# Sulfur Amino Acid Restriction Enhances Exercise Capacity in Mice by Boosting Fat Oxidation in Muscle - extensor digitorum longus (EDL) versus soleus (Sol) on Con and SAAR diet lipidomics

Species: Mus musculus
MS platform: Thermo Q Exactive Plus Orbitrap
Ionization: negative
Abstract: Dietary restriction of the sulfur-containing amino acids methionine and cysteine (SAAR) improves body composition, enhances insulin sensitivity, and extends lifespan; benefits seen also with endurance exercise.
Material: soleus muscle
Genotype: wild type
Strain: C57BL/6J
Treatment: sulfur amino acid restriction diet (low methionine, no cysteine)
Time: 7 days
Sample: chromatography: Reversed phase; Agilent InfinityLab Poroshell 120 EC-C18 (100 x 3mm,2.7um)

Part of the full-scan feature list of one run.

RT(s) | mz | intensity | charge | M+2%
846 | 601.427 | 1.1e5 | - | -
846 | 615.442 | 1.1e5 | - | -
846 | 748.327 | 7.7e4 | - | -
846 | 501.416 | 7.6e4 | - | -
846 | 796.510 | 7.5e4 | - | -
847 | 516.288 | 2.0e5 | - | -
847 | 476.276 | 1.2e5 | - | -
847 | 685.258 | 1.1e5 | - | -
847 | 699.732 | 1.1e5 | - | -
847 | 683.596 | 9.8e4 | - | -
847 | 496.282 | 9.1e4 | - | -
847 | 720.502 | 7.3e4 | - | -
847 | 397.369 | 6.0e4 | - | -
847 | 821.512 | 4.3e4 | - | -
848 | 896.542 | 1.1e5 | 1 | -
848 | 765.569 | 9.3e4 | - | -
848 | 767.568 | 6.6e4 | - | -
848 | 637.469 | 4.2e4 | - | -
848 | 202.903 | 4.0e4 | - | -
850 | 658.240 | 1.2e5 | 1 | -
850 | 456.087 | 7.2e4 | - | -
850 | 561.526 | 6.0e4 | - | -
851 | 283.415 | 5.5e4 | - | -
851 | 337.206 | 4.2e4 | - | -
853 | 956.583 | 1.3e5 | - | -
853 | 850.535 | 1.2e5 | - | -
853 | 567.512 | 7.9e4 | - | -
853 | 778.560 | 7.9e4 | - | -
853 | 852.516 | 6.5e4 | - | -
853 | 742.975 | 4.9e4 | - | -
853 | 253.145 | 4.0e4 | - | -
853 | 835.506 | 3.7e4 | - | -
854 | 523.310 | 1.5e5 | 1 | -
854 | 848.488 | 9.9e4 | 1 | -
854 | 407.389 | 4.2e4 | - | -
854 | 670.574 | 3.6e4 | - | -
856 | 960.597 | 8.6e4 | - | -
856 | 928.484 | 5.9e4 | - | -
856 | 577.448 | 4.7e4 | - | -
856 | 993.791 | 4.2e4 | - | -
857 | 873.502 | 1.4e5 | 1 | -
857 | 916.606 | 1.2e5 | 1 | -
857 | 780.249 | 8.1e4 | - | -
857 | 851.554 | 6.5e4 | - | -
857 | 906.540 | 5.6e4 | - | -
857 | 807.613 | 4.8e4 | - | -
858 | 824.537 | 1.8e5 | 1 | 42
858 | 533.421 | 1.3e5 | - | -
858 | 830.591 | 1.2e5 | 1 | -
858 | 593.442 | 1.0e5 | - | -
858 | 854.547 | 7.5e4 | - | -
858 | 822.526 | 6.6e4 | - | -
858 | 589.557 | 5.2e4 | - | -
858 | 229.970 | 4.9e4 | - | -
858 | 915.598 | 4.8e4 | - | -
860 | 661.615 | 1.1e5 | 1 | -
861 | 590.286 | 1.7e5 | 1 | -
861 | 800.582 | 1.6e5 | 1 | -
861 | 854.592 | 9.2e4 | 1 | -
861 | 217.003 | 4.6e4 | - | -
861 | 423.112 | 4.5e4 | - | -
861 | 271.192 | 4.2e4 | - | -
861 | 286.000 | 3.6e4 | - | -
861 | 271.155 | 3.3e4 | - | -
863 | 932.598 | 1.0e5 | 1 | -
863 | 627.549 | 5.7e4 | - | -
863 | 672.589 | 4.0e4 | - | -
864 | 804.578 | 1.5e5 | 1 | -
864 | 365.342 | 1.3e5 | - | -
864 | 654.568 | 9.7e4 | 1 | -
864 | 903.568 | 9.0e4 | - | -
864 | 817.841 | 5.6e4 | - | -
864 | 772.531 | 4.9e4 | - | -
864 | 219.175 | 4.4e4 | - | -
864 | 783.563 | 3.8e4 | - | -
865 | 746.639 | 1.6e5 | - | -
865 | 791.637 | 9.1e4 | - | -
865 | 802.595 | 7.7e4 | - | -
865 | 958.552 | 7.2e4 | 1 | -
865 | 776.337 | 5.2e4 | - | -
865 | 956.849 | 4.9e4 | - | -
865 | 639.484 | 4.8e4 | - | -
865 | 734.943 | 4.0e4 | - | -
867 | 874.597 | 1.3e5 | 1 | -
867 | 689.584 | 1.1e5 | 1 | -
867 | 786.278 | 1.0e5 | - | -
867 | 818.310 | 7.9e4 | 1 | -
867 | 635.599 | 7.3e4 | - | -
867 | 690.509 | 7.1e4 | - | -
867 | 800.317 | 7.0e4 | - | -
867 | 630.462 | 5.0e4 | - | -
867 | 773.638 | 4.1e4 | - | -
867 | 720.658 | 3.6e4 | - | -
868 | 550.390 | 1.1e5 | - | -
868 | 259.816 | 8.2e4 | - | -
868 | 794.329 | 8.0e4 | - | -
868 | 366.271 | 5.4e4 | - | -
868 | 298.247 | 4.1e4 | - | -
870 | 826.595 | 6.4e4 | 1 | -
870 | 305.023 | 6.2e4 | - | -
870 | 327.145 | 4.4e4 | - | -
870 | 691.962 | 4.0e4 | - | -
871 | 831.492 | 1.8e5 | 1 | -
871 | 814.540 | 1.5e5 | - | -
871 | 858.527 | 1.2e5 | 1 | -
871 | 876.611 | 8.7e4 | - | -
871 | 803.628 | 7.9e4 | - | -
871 | 221.842 | 7.2e4 | - | -
871 | 992.522 | 6.3e4 | - | -
872 | 809.510 | 1.3e5 | - | -
872 | 629.458 | 1.1e5 | - | -
872 | 321.211 | 9.7e4 | - | -
872 | 234.976 | 9.3e4 | - | -
872 | 474.286 | 7.8e4 | - | -
872 | 387.026 | 7.3e4 | - | -
872 | 886.473 | 7.0e4 | - | -
872 | 239.060 | 6.8e4 | - | -
872 | 449.254 | 6.6e4 | - | -
872 | 381.230 | 6.2e4 | - | -
872 | 691.662 | 5.2e4 | - | -
872 | 379.083 | 5.1e4 | - | -
872 | 423.233 | 5.1e4 | - | -
872 | 207.103 | 5.1e4 | - | -
872 | 479.447 | 4.3e4 | - | -
872 | 290.969 | 3.7e4 | - | -
874 | 780.330 | 1.6e5 | 1 | -
874 | 423.027 | 1.4e5 | - | -
874 | 337.206 | 8.4e4 | - | -
874 | 515.389 | 8.1e4 | - | -
874 | 250.054 | 7.5e4 | - | -
874 | 283.416 | 7.2e4 | - | -
874 | 662.913 | 7.1e4 | - | -
874 | 781.587 | 7.1e4 | - | -
874 | 255.362 | 6.9e4 | - | -
874 | 752.525 | 6.9e4 | - | -
874 | 598.274 | 6.8e4 | - | -
874 | 711.009 | 5.9e4 | - | -
874 | 403.264 | 5.5e4 | - | -
874 | 658.295 | 5.5e4 | - | -
874 | 453.205 | 5.4e4 | - | -
874 | 816.424 | 3.8e4 | - | -
875 | 717.691 | 1.9e5 | - | -
875 | 852.612 | 1.5e5 | 1 | -
875 | 279.164 | 1.4e5 | - | -
875 | 605.588 | 1.4e5 | 1 | -
875 | 219.845 | 1.1e5 | - | -
875 | 393.172 | 8.4e4 | - | -
875 | 790.289 | 7.9e4 | - | -
875 | 481.426 | 6.6e4 | - | -
875 | 421.204 | 6.5e4 | - | -
875 | 497.167 | 6.3e4 | - | -
875 | 413.155 | 6.1e4 | - | -
875 | 379.155 | 5.7e4 | - | -
875 | 763.262 | 5.3e4 | - | -
875 | 459.230 | 5.2e4 | - | -
875 | 315.181 | 5.0e4 | - | -
877 | 804.515 | 1.9e5 | 1 | -
877 | 298.156 | 1.8e5 | - | -
877 | 744.593 | 1.6e5 | - | -
877 | 323.190 | 6.3e4 | - | -
877 | 761.916 | 5.4e4 | - | -
877 | 213.077 | 5.0e4 | - | -
877 | 703.623 | 4.3e4 | - | -
878 | 283.111 | 7.0e4 | - | -
878 | 467.410 | 5.8e4 | - | -
878 | 734.935 | 5.5e4 | - | -
878 | 273.063 | 4.8e4 | - | -
878 | 758.948 | 4.4e4 | - | -
878 | 742.976 | 4.3e4 | - | -
879 | 572.481 | 1.2e5 | - | -
879 | 501.395 | 1.2e5 | - | -
879 | 926.522 | 9.9e4 | - | -
879 | 599.501 | 9.7e4 | - | -
879 | 692.324 | 6.9e4 | - | -
879 | 749.667 | 5.3e4 | - | -
881 | 977.577 | 1.8e5 | 1 | -
881 | 818.566 | 1.4e5 | - | -
881 | 411.384 | 1.2e5 | - | -
881 | 960.595 | 1.1e5 | 1 | -
881 | 766.614 | 1.0e5 | - | -
881 | 721.672 | 9.8e4 | - | -
881 | 397.332 | 6.1e4 | - | -
881 | 229.969 | 6.1e4 | - | -
881 | 922.616 | 5.9e4 | - | -
881 | 660.554 | 5.6e4 | - | -
881 | 468.306 | 5.6e4 | - | -
881 | 465.431 | 4.1e4 | - | -
882 | 855.536 | 1.2e5 | - | -
882 | 990.583 | 9.8e4 | - | -
882 | 736.215 | 6.9e4 | - | -
882 | 283.118 | 6.8e4 | - | -
882 | 291.989 | 6.2e4 | - | -
882 | 383.353 | 4.5e4 | - | -
884 | 453.395 | 1.8e5 | 1 | -
884 | 891.759 | 1.6e5 | - | -
884 | 357.192 | 7.4e4 | - | -
884 | 561.326 | 7.1e4 | - | -
884 | 830.591 | 5.9e4 | - | -
884 | 417.322 | 5.0e4 | - | -
884 | 331.176 | 4.8e4 | - | -
884 | 301.129 | 4.5e4 | - | -
884 | 423.384 | 4.4e4 | - | -
885 | 776.581 | 1.4e5 | 1 | -
885 | 790.633 | 1.4e5 | - | -
885 | 847.582 | 1.3e5 | - | -
885 | 659.550 | 1.3e5 | - | -
885 | 449.436 | 1.1e5 | - | -
885 | 819.567 | 9.9e4 | - | -
885 | 836.420 | 7.1e4 | - | -
885 | 992.570 | 7.0e4 | - | -
885 | 926.566 | 6.7e4 | - | -
885 | 742.986 | 6.5e4 | - | -
885 | 928.519 | 6.2e4 | - | -
885 | 823.564 | 6.2e4 | - | -
885 | 649.614 | 5.9e4 | - | -
885 | 371.171 | 5.4e4 | - | -
885 | 299.114 | 5.1e4 | - | -
885 | 271.192 | 5.1e4 | - | -
885 | 201.077 | 4.5e4 | - | -
885 | 357.156 | 4.3e4 | - | -
886 | 671.573 | 2.0e5 | 1 | 26
886 | 725.532 | 8.6e4 | - | -
886 | 904.286 | 7.0e4 | - | -
886 | 381.229 | 6.9e4 | - | -
886 | 219.175 | 4.7e4 | - | -
888 | 832.607 | 9.7e4 | 1 | -
888 | 902.564 | 9.1e4 | - | -
888 | 846.564 | 8.0e4 | - | -
888 | 535.356 | 7.6e4 | - | -
888 | 773.640 | 5.5e4 | - | -
888 | 461.312 | 5.4e4 | - | -
888 | 928.569 | 3.4e4 | - | -
889 | 369.301 | 1.2e5 | - | -
889 | 433.141 | 4.5e4 | - | -
891 | 918.623 | 1.8e5 | 1 | -
891 | 387.202 | 6.2e4 | - | -
892 | 725.641 | 1.3e5 | - | -
892 | 802.669 | 6.0e4 | - | -
892 | 549.525 | 5.8e4 | - | -
892 | 826.634 | 4.7e4 | - | -
892 | 327.218 | 4.0e4 | - | -
893 | 815.562 | 1.9e5 | - | -
893 | 851.499 | 1.9e5 | - | -
893 | 799.692 | 1.8e5 | 1 | -
893 | 857.594 | 1.2e5 | 1 | -
893 | 758.944 | 9.2e4 | - | -
893 | 760.282 | 9.0e4 | 1 | -
893 | 285.134 | 7.4e4 | - | -
893 | 663.969 | 7.2e4 | - | -
893 | 283.155 | 7.0e4 | - | -
893 | 761.914 | 6.9e4 | - | -
893 | 811.587 | 6.7e4 | - | -
893 | 834.604 | 6.2e4 | 1 | -
893 | 651.604 | 6.1e4 | - | -
893 | 767.688 | 5.3e4 | - | -
893 | 726.671 | 5.1e4 | - | -
893 | 403.197 | 5.0e4 | - | -
893 | 327.145 | 4.8e4 | - | -
895 | 797.603 | 1.9e5 | 1 | -
895 | 888.513 | 1.7e5 | 1 | -
895 | 752.580 | 1.5e5 | - | -
895 | 683.599 | 1.4e5 | 1 | -
895 | 890.466 | 1.2e5 | - | -
895 | 622.542 | 1.1e5 | - | -
895 | 793.627 | 1.0e5 | - | -
895 | 763.270 | 8.9e4 | 1 | -
895 | 707.657 | 8.2e4 | - | -
895 | 744.278 | 8.0e4 | - | -
895 | 752.697 | 7.8e4 | - | -
895 | 950.768 | 7.0e4 | - | -
895 | 968.884 | 6.8e4 | - | -
895 | 705.677 | 6.4e4 | - | -
895 | 993.789 | 6.1e4 | - | -
895 | 359.171 | 6.0e4 | - | -
895 | 966.503 | 5.9e4 | - | -
895 | 209.155 | 5.6e4 | - | -
895 | 507.478 | 5.6e4 | - | -
895 | 331.140 | 5.1e4 | - | -
895 | 722.360 | 4.9e4 | - | -
896 | 804.612 | 1.9e5 | 1 | -
896 | 835.505 | 1.5e5 | - | -
896 | 831.559 | 1.2e5 | - | -
896 | 760.294 | 1.1e5 | 1 | -
896 | 686.570 | 1.1e5 | 1 | -
896 | 404.104 | 9.4e4 | - | -
896 | 697.528 | 8.3e4 | - | -
896 | 700.356 | 8.3e4 | - | -
896 | 691.661 | 7.5e4 | 1 | -
896 | 837.507 | 7.5e4 | - | -
896 | 619.603 | 7.2e4 | - | -
896 | 215.129 | 7.0e4 | - | -
896 | 982.773 | 6.9e4 | - | -
896 | 301.166 | 6.4e4 | - | -
896 | 461.239 | 6.2e4 | - | -
896 | 820.652 | 5.8e4 | - | -
896 | 689.646 | 5.6e4 | - | -
896 | 977.796 | 5.6e4 | - | -
896 | 297.135 | 5.1e4 | - | -
896 | 493.463 | 4.5e4 | - | -
898 | 817.641 | 1.9e5 | 1 | 54
898 | 930.500 | 1.7e5 | 1 | 35
898 | 997.762 | 1.6e5 | - | -
898 | 957.520 | 7.8e4 | - | -
898 | 674.512 | 6.9e4 | - | -
898 | 555.536 | 6.3e4 | - | -
898 | 389.182 | 6.3e4 | - | -
898 | 662.970 | 6.2e4 | - | -
898 | 991.812 | 5.9e4 | - | -
898 | 490.302 | 5.5e4 | - | -
899 | 561.453 | 1.5e5 | - | -
899 | 930.542 | 1.3e5 | 1 | -
899 | 914.328 | 9.9e4 | - | -
899 | 665.967 | 7.0e4 | - | -
899 | 673.336 | 6.9e4 | - | -
899 | 891.466 | 6.1e4 | - | -
899 | 998.872 | 6.0e4 | - | -
899 | 239.060 | 5.9e4 | - | -
899 | 277.181 | 5.9e4 | - | -
899 | 325.311 | 5.5e4 | - | -
899 | 800.498 | 5.5e4 | - | -
899 | 666.963 | 5.4e4 | - | -
899 | 295.155 | 5.4e4 | - | -
899 | 865.671 | 5.3e4 | - | -
899 | 201.904 | 5.0e4 | - | -
899 | 343.140 | 4.7e4 | - | -
899 | 411.348 | 4.3e4 | - | -
900 | 223.028 | 1.8e5 | - | -
900 | 824.498 | 1.5e5 | 1 | 38
900 | 829.536 | 7.2e4 | 1 | -
900 | 463.452 | 6.0e4 | - | -
900 | 286.000 | 5.1e4 | - | -
900 | 213.077 | 4.7e4 | - | -
902 | 473.400 | 8.8e4 | - | -
902 | 467.410 | 7.4e4 | - | -
902 | 906.540 | 7.4e4 | - | -
902 | 219.175 | 4.7e4 | - | -
903 | 697.589 | 1.0e5 | - | -
903 | 291.989 | 5.0e4 | - | -
903 | 207.103 | 4.6e4 | - | -
905 | 796.562 | 9.0e4 | - | -
905 | 952.627 | 8.1e4 | - | -
906 | 818.309 | 1.7e5 | 1 | -
906 | 876.612 | 1.1e5 | 1 | -
906 | 902.611 | 1.0e5 | 1 | -
906 | 819.793 | 9.4e4 | 1 | -
906 | 791.762 | 9.0e4 | 1 | -
906 | 650.517 | 6.6e4 | - | -
906 | 898.558 | 4.0e4 | - | -
907 | 782.532 | 1.0e5 | - | -
907 | 703.661 | 9.9e4 | 1 | -
907 | 298.247 | 5.2e4 | - | -
907 | 283.155 | 3.7e4 | - | -
909 | 747.544 | 1.4e5 | - | -
909 | 623.490 | 1.0e5 | 1 | -
909 | 858.627 | 7.9e4 | - | -
909 | 509.457 | 7.6e4 | - | -
909 | 871.582 | 6.7e4 | - | -
909 | 882.579 | 5.6e4 | - | -
909 | 988.627 | 5.5e4 | - | -
909 | 610.542 | 5.3e4 | - | -
909 | 742.984 | 5.0e4 | - | -
909 | 631.605 | 4.8e4 | - | -
910 | 744.594 | 1.3e5 | - | -
910 | 977.630 | 9.0e4 | - | -
910 | 897.598 | 6.1e4 | - | -
910 | 493.250 | 5.5e4 | - | -
910 | 700.482 | 5.5e4 | - | -
912 | 878.627 | 1.1e5 | 1 | -
912 | 493.266 | 7.5e4 | - | -
912 | 843.657 | 7.1e4 | - | -
912 | 711.009 | 5.2e4 | - | -
912 | 342.112 | 5.2e4 | - | -
913 | 696.614 | 8.0e4 | - | -
913 | 813.708 | 6.6e4 | - | -
913 | 295.228 | 5.3e4 | - | -
913 | 396.147 | 4.4e4 | - | -
914 | 561.453 | 1.5e5 | 1 | -
914 | 437.436 | 1.3e5 | 1 | -
914 | 920.639 | 1.3e5 | 1 | -
914 | 849.597 | 1.2e5 | 1 | -
914 | 683.196 | 1.1e5 | - | -
914 | 685.193 | 9.9e4 | - | -
914 | 904.582 | 8.7e4 | 1 | -
914 | 667.517 | 7.4e4 | 1 | -
914 | 677.646 | 6.7e4 | - | -
914 | 761.703 | 5.2e4 | - | -
916 | 769.557 | 1.5e5 | - | -
916 | 489.250 | 5.4e4 | - | -
916 | 760.310 | 5.3e4 | - | -
916 | 697.505 | 5.1e4 | - | -
916 | 748.547 | 5.1e4 | - | -
916 | 433.141 | 4.3e4 | - | -
917 | 718.541 | 1.6e5 | - | -
917 | 449.362 | 1.4e5 | 1 | -
917 | 811.588 | 4.8e4 | - | -
917 | 794.410 | 4.6e4 | - | -
917 | 553.875 | 4.2e4 | - | -
917 | 382.377 | 3.6e4 | - | -
919 | 886.558 | 1.2e5 | 1 | -
919 | 401.130 | 6.6e4 | - | -
